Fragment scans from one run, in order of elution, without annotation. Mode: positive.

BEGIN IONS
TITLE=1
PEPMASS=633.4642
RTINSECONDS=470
314.2239 41
315.2269 42
316.2219 100
317.2239 56
318.2267 4
319.2239 6
320.2272 2
END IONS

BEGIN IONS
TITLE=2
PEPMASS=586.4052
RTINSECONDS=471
181.2355 9
242.8861 9
243.0816 9
266.1978 9
273.1380 9
273.1775 100
275.1860 15
277.1732 14
325.1839 10
336.2044 25
337.2130 11
338.2054 9
517.3329 10
583.3803 13
END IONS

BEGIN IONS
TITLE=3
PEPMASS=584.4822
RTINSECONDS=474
153.0848 21
177.1127 30
201.0018 25
221.0802 23
249.1421 21
262.1119 21
371.2272 100
372.2293 31
372.2413 54
379.7515 29
386.2174 28
417.8710 25
520.1750 23
568.4400 38
END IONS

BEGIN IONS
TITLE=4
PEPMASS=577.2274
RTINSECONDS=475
135.0826 40
163.0836 41
263.1218 100
357.1970 40
359.2802 48
384.7285 40
476.3175 38
486.2556 39
507.2685 36
517.1334 37
533.1010 36
558.3798 38
569.3922 38
575.4117 59
END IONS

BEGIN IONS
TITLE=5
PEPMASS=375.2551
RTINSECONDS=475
156.0492 41
201.1683 47
251.3082 46
303.0584 39
304.2992 39
326.1859 52
333.2068 66
336.2021 86
337.2273 47
351.0208 39
352.6897 40
353.1159 40
372.3584 100
373.3668 57
END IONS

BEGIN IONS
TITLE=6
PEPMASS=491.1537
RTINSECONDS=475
148.1313 46
184.0760 37
213.1121 36
217.9543 38
220.9263 42
256.1070 71
283.1173 38
319.2177 37
351.1958 36
391.2463 46
398.1880 37
424.8785 34
488.1439 47
489.3033 100
END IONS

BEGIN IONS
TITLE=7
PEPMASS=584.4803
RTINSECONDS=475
118.1182 15
132.9947 13
151.1528 18
259.1301 14
348.1888 14
371.2289 100
372.2269 19
372.2641 17
395.2346 14
477.7173 15
509.0811 17
568.4584 13
582.3329 14
584.4722 47
END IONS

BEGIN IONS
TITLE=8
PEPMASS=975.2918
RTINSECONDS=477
507.1201 100
508.1226 26
509.1228 12
510.1230 5
END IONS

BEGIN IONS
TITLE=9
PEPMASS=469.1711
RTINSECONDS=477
135.0789 44
136.0822 10
183.0801 6
209.0961 5
211.1100 8
212.1174 10
213.0955 5
221.1921 11
233.1345 6
255.1004 100
256.1059 26
406.2120 5
453.1246 6
467.2881 6
END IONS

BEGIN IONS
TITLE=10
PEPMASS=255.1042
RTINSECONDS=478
143.1783 65
153.1266 50
155.1033 48
171.0297 57
187.9770 59
188.0011 100
190.0045 47
205.9675 45
211.1152 45
212.1373 49
214.9149 48
217.0414 55
219.2108 48
231.9898 50
END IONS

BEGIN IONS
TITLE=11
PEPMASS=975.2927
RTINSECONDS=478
507.1183 100
508.1210 27
509.1196 12
END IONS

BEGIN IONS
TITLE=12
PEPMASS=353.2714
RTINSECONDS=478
113.0768 15
127.0909 16
147.0825 18
197.9966 19
295.2201 20
295.2837 17
313.2880 52
314.2900 23
331.3004 100
332.3051 52
333.1916 20
349.3125 46
350.7548 16
351.2441 15
END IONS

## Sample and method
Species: Cyanobacteria
Instrument: maXis
Preparation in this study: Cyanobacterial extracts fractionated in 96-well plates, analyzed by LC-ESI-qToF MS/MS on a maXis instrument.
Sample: method: LC-ESI-qToF MS/MS, maXis
Study: Cyanobacteria
